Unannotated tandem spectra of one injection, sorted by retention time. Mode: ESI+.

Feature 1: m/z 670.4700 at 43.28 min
347.0523,100 283.2265,96 89.0602,15 133.0860,15 327.2530,10 284.2299,5 309.2419,5 177.1121,4 87.0446,4 59.0612,3 269.2109,3 255.1954,2

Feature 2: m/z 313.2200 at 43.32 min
295.0599,100 91.0547,87 149.0233,45 179.0339,35 313.2162,24 267.0650,17 296.0633,13 295.2055,11 239.1793,9 269.0807,9 285.2211,6 295.2263,6 253.1585,5 213.1636,5

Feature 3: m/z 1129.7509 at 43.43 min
184.0733,100 520.3395,100 104.1073,74 502.3291,24 521.3421,6 86.0970,4 258.1101,2

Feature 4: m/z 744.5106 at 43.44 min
313.2371,100 184.0733,46 269.2110,37 89.0602,31 133.0860,31 357.2634,18 401.2898,14 177.1121,8 445.3158,7 314.2405,4 87.0446,3 283.0599,3 339.2537,3 171.1379,2

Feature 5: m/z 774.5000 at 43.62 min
343.2267,100 89.0603,18 133.0860,17 325.2737,13 184.0734,9 387.2529,7 344.2300,6 177.1122,5 307.2632,3 271.2056,2 281.1900,2

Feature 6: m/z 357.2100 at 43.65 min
357.2060,100 338.1102,60 249.1847,56 297.1852,51 283.0599,44 339.1957,44 151.0753,34 179.0338,34 301.1068,34 296.0633,30 311.2005,30 296.1724,29 237.1639,28 180.0372,26

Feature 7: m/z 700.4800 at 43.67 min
313.2371,100 269.2110,37 89.0603,30 133.0860,27 357.2634,18 401.2898,14 177.1122,8 445.3157,7 314.2407,4 267.2321,2 489.3418,2 339.2537,2 87.0446,2

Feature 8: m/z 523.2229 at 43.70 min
174.0913,100 184.0733,69 104.1073,53 523.2226,30 185.0768,27 276.0653,25 186.0526,24 322.1436,23 186.0776,19 449.1494,18 105.1107,17 332.1279,17 504.3347,12 461.2220,11

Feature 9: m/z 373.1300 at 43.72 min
295.1691,100 253.1585,98 313.1795,89 337.1068,63 281.1534,60 179.0339,59 235.1480,55 285.1847,42 355.1902,38 295.0600,33 313.0705,27 239.1430,26 299.0549,25 253.1224,23

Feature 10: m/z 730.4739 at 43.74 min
343.2267,100 89.0603,16 133.0860,15 325.2738,13 387.2529,6 344.2301,5 184.0734,5 177.1122,5 307.2630,3 255.1954,3 271.2057,3

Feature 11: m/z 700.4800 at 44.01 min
269.2111,100 313.2373,50 89.0603,34 133.0861,33 357.2636,11 401.2899,10 177.1122,9 185.1537,6 270.2146,4 207.1745,4 445.3156,4 87.0447,4 267.2321,3 343.2267,3

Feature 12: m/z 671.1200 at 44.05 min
283.2266,100 347.0523,53 284.2300,16 89.0602,14 133.0860,14 344.2299,6 327.2529,4 177.1121,4 343.2266,4 348.0559,3 313.2370,3

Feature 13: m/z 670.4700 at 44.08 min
283.2266,100 347.0524,36 89.0602,14 133.0860,13 343.2266,12 284.2300,5 344.2299,5 327.2527,4 177.1121,4 313.2372,2

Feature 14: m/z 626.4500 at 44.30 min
283.2267,100 89.0603,11 343.2268,10 133.0861,9 337.2488,6 284.2301,5 344.2303,4 450.3326,3 327.2529,3 177.1123,3 72.0815,2

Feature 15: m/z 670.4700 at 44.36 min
283.2267,100 347.0525,34 89.0603,15 133.0860,13 327.2530,6 177.1122,4 284.2301,4 343.2270,4 309.2426,2

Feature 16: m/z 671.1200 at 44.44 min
283.2267,100 347.0524,45 284.2300,15 89.0603,15 133.0860,14 327.2530,8 177.1122,4 348.0560,2

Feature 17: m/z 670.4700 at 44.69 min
283.2267,100 347.0525,24 89.0603,16 133.0860,15 327.2529,11 177.1122,4 299.2214,4 284.2302,4 309.2425,2 171.1380,2 269.2111,2

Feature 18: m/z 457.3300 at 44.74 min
179.0338,100 283.0599,51 203.1066,36 295.0599,34 69.0706,30 337.1068,26 267.0650,22 301.0704,16 313.0704,14 255.0650,9 251.0702,9 367.1175,9 355.1174,8 269.0806,8

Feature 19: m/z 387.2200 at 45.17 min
267.1742,100 295.1691,45 309.1847,40 249.1637,34 299.2004,27 327.1953,26 239.1793,24 337.1796,17 351.1226,16 239.1431,13 369.2059,12 341.2110,12 209.1325,10 281.1898,9

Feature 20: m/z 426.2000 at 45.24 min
407.1851,100 349.1432,45 408.1884,44 389.1745,35 390.1779,15 350.1466,15 321.1121,10 149.1325,5 150.1358,4 89.0603,4 59.0500,4 305.1172,3 133.0860,3 322.1154,3

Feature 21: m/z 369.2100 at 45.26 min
351.1225,100 369.2058,72 309.1847,64 267.1742,44 341.2109,40 249.1637,32 291.1742,30 337.1795,25 283.0599,21 351.1951,18 281.1534,16 352.1266,15 295.1691,15 223.1480,14

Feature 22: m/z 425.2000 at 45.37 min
407.1851,100 349.1432,43 389.1746,35 408.1886,11 321.1122,9 149.1325,9 150.1358,6 147.1168,5 390.1777,4 350.1465,4 191.1431,4 305.1172,3 163.1481,3 192.1463,3

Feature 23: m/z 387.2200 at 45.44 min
267.1742,100 295.1692,47 309.1847,38 249.1637,33 327.1953,27 299.2005,26 239.1794,21 337.1796,16 239.1430,13 341.2111,11 369.2059,11 209.1325,9 281.1897,8 355.1902,8

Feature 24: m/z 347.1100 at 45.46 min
315.0862,100 263.0550,51 259.0237,51 287.0913,33 297.0757,28 269.0808,24 347.1121,17 291.0498,14 329.2112,7 231.0289,7 245.0809,6 329.1018,6 203.0338,5 316.0897,5

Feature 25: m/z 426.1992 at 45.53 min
407.1848,100 349.1429,46 408.1881,43 389.1742,35 350.1464,16 390.1776,15 321.1118,10 283.0598,4 59.0499,4 407.2924,4 89.0602,4 351.1224,4 335.1274,4 133.0859,3

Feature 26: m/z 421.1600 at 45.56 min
421.1642,100 219.0651,33 403.1539,15 335.0912,15 349.1069,13 175.0754,10 385.1433,9 345.1121,8 353.1019,8 375.1592,7 363.1227,5 179.0339,5 307.0965,4 361.1068,4

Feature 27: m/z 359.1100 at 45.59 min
303.0499,100 299.2006,86 359.1125,63 299.0915,26 187.1118,25 267.1743,21 275.0550,20 239.1794,20 209.1325,16 341.2112,12 327.0864,12 313.2162,11 315.2320,10 271.1693,10

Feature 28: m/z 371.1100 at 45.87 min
335.0914,100 353.1020,62 179.0340,39 309.1122,21 307.0965,13 291.1016,13 336.0948,7 281.1174,6 325.1072,6 283.0603,6 354.1055,4 263.1068,4 289.0860,3 295.0602,3

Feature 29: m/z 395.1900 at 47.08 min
395.1851,100 271.0600,63 339.1227,10 137.1325,3 95.0860,2 272.0635,2 327.1224,1 81.0705,1 69.0706,1

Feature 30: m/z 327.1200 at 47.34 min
327.1221,100 271.0600,77 311.0505,25 98.9846,8 308.2300,5 267.1743,5 298.0793,5 281.1172,4 312.0523,4 291.2321,4 272.0635,4 174.9923,3 309.1850,3 282.0470,3

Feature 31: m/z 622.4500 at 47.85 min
323.2581,100 305.2475,42 89.0603,18 133.0861,17 261.2214,15 184.0735,13 243.2108,9 367.2842,5 322.2458,5 177.1123,5 72.0815,4 324.2617,4 263.1390,4 279.2320,4

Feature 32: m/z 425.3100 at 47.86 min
231.1015,100 407.1852,38 349.1434,22 69.0706,16 389.1747,16 219.1016,12 233.1172,12 139.0390,7 232.1049,7 175.0391,6 408.1888,6 191.1067,5 321.1121,5 189.0547,4

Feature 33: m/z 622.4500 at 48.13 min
323.2580,100 305.2475,33 89.0603,14 133.0861,14 261.2214,12 184.0735,12 243.2108,8 177.1123,4 324.2615,4 322.2458,4 367.2842,3 279.2321,3 163.1481,3 72.0815,3

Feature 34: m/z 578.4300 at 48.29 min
323.2579,100 305.2474,33 261.2213,13 89.0603,13 133.0860,13 247.1440,9 243.2108,8 324.2613,7 204.1383,6 351.2065,6 379.2014,5 301.0706,4 269.0443,4 177.1122,4

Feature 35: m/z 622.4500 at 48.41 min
323.2579,100 305.2474,27 133.0860,14 89.0603,13 261.2213,11 243.2108,7 184.0734,4 324.2614,4 177.1122,4 279.2318,3 367.2846,2 177.1638,2 322.2458,2 163.1482,2

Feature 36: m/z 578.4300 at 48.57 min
323.2579,100 305.2474,27 89.0603,13 261.2213,12 133.0860,11 324.2614,7 243.2107,6 177.1121,4 247.1439,4 279.2318,3 59.0500,3 322.2458,3 543.3892,3 204.1383,3

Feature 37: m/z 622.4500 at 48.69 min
323.2581,100 305.2475,26 133.0861,11 89.0603,11 261.2214,8 243.2108,5 324.2616,4 279.2319,3 177.1122,3 367.2842,2

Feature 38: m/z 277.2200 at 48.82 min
157.0495,100 235.1692,20 158.0529,5 203.0914,4 133.0496,3 151.1118,3 81.0705,2 129.0183,2 93.0704,2 259.2055,2 121.1014,2 149.1325,2 135.1170,2 107.0859,2

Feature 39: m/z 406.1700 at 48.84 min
321.1118,100 406.1725,88 351.1223,35 387.1587,33 339.1224,22 389.1745,15 334.1194,15 388.1621,12 365.1374,10 377.1746,5 333.1117,5 279.0649,5 335.1230,4 377.1379,4

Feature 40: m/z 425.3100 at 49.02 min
407.1848,100 339.1223,74 351.1222,52 69.0705,19 408.1882,15 365.1379,13 231.1014,12 340.1258,9 407.2929,8 349.1430,8 425.3053,6 352.1256,6 203.1065,4 389.1744,3

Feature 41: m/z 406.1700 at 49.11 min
406.1728,100 321.1120,42 387.1590,21 334.1197,19 351.1226,16 339.1226,10 388.1624,8 279.0650,6 389.1743,6 365.1374,5 335.1233,5 363.1227,5 377.1382,4 333.1119,4

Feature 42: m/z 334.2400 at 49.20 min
317.2110,100 299.2004,19 271.2056,7 318.2144,6 281.1900,5 239.1793,5 229.1223,3 165.0910,3 123.1170,3 189.0910,3 257.1899,3 147.0805,2 109.1015,2

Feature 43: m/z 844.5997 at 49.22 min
325.2737,100 89.0603,33 133.0860,27 307.2631,15 326.2771,6 323.2581,6 177.1122,6 324.2616,5 87.0447,5 245.2264,3 184.0736,3 263.2366,2

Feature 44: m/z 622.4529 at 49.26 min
323.2580,100 305.2475,24 89.0603,12 133.0860,12 261.2213,10 243.2108,6 324.2614,6 279.2319,4 177.1122,3 163.1482,3 367.2841,2

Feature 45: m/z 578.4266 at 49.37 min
323.2579,100 305.2474,23 261.2213,10 89.0603,10 133.0860,9 324.2614,7 243.2107,6 279.2318,4 177.1122,3 163.1481,2 283.1749,2

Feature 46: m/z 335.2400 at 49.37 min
317.2108,100 318.2142,32 299.2003,20 271.2054,8 300.2037,6 281.1898,5 239.1792,5 165.0910,4 229.1222,4 123.1170,3 189.0909,3 147.0804,3 257.1898,3 109.1015,3

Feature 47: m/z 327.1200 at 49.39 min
271.0599,100 327.1223,19 272.0633,6 311.0504,3 98.9846,3

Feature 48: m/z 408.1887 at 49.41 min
408.1887,100 351.1225,72 321.1120,49 339.1226,32 352.1259,22 365.1385,17 322.1154,14 340.1259,10 389.1744,9 69.0699,6 366.1415,5 389.2837,5 336.1346,4 280.0729,3

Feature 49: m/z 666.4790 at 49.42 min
184.0734,100 323.2580,95 305.2475,22 89.0603,18 133.0860,16 261.2213,12 243.2107,7 324.2614,5 279.2320,4 177.1122,4 367.2844,3 87.0447,3 177.1639,3 163.1480,2

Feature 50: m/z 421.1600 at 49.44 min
334.1198,100 421.1645,17 279.0651,15 403.1540,8 335.1232,6 319.0964,6 98.9847,5 385.1433,5 345.1120,5 333.1122,4 363.1227,4 375.1592,3 317.1173,3 227.2004,2

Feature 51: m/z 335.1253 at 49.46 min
317.2111,100 318.2144,27 335.1253,21 299.2005,19 271.2056,7 281.1900,6 300.2039,5 239.1794,5 229.1224,4 165.0911,4 189.0911,3 257.1899,3 123.1171,3 147.0805,3

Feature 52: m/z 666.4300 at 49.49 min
184.0734,100 323.2579,49 305.2474,10 89.0603,9 133.0860,8 261.2213,7 243.2107,4 177.1122,2 279.2318,2

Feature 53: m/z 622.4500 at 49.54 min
323.2579,100 305.2474,23 261.2213,12 89.0603,12 133.0860,12 243.2108,8 324.2614,6 279.2319,4 177.1122,3 163.1481,3 177.1638,2 367.2841,2

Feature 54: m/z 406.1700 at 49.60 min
406.1726,100 351.1223,51 334.1195,21 339.1224,19 387.1588,17 365.1380,13 321.1119,11 388.1622,7 279.0649,7 335.1236,6 363.1226,5 377.1382,4 69.0706,4 333.1120,4

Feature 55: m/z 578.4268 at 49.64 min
323.2580,100 305.2475,23 261.2213,12 89.0603,10 133.0861,8 243.2109,8 324.2615,5 279.2319,4 177.1122,3 163.1481,3 177.1639,2 59.0500,2 283.1752,2

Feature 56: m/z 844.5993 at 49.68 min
325.2734,100 89.0602,30 133.0860,23 307.2630,14 407.1850,12 334.1195,8 177.1121,6 326.2769,4 421.1643,4 87.0446,4 184.0733,4 323.2580,4 333.1119,3 339.1226,3

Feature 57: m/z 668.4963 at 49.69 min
325.2737,100 184.0734,71 307.2631,27 89.0603,22 133.0860,19 185.0768,16 324.2614,14 323.2580,11 245.2264,6 177.1122,5 326.2771,4 283.0601,3 263.2372,3 186.0777,3

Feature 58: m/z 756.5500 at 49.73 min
325.2736,100 184.0734,33 89.0603,24 133.0860,19 307.2632,15 177.1122,4 326.2772,4 323.2579,4 324.2615,4 245.2264,3 263.2370,3 87.0447,2

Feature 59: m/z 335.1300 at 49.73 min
317.2109,100 318.2142,28 299.2003,21 335.1251,19 271.2055,7 281.1898,6 239.1793,5 300.2037,5 229.1222,4 189.0909,4 165.0910,4 257.1899,3 109.1015,3 123.1170,3

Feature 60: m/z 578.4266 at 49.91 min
323.2578,100 305.2473,22 261.2212,13 89.0602,10 133.0860,9 243.2107,8 324.2613,6 301.1409,5 279.2317,5 163.1481,3 283.1749,3 177.1122,3 433.0366,3 177.1638,3

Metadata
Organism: Aspergillus nidulans
Instrument: Q Exactive
Preparation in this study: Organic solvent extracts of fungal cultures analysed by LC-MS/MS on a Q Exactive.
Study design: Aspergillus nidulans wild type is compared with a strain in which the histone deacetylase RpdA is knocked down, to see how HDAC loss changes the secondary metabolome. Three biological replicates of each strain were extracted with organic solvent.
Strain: FGSC A4
Extract: organic solvent extract
Genotype: wild type
Study: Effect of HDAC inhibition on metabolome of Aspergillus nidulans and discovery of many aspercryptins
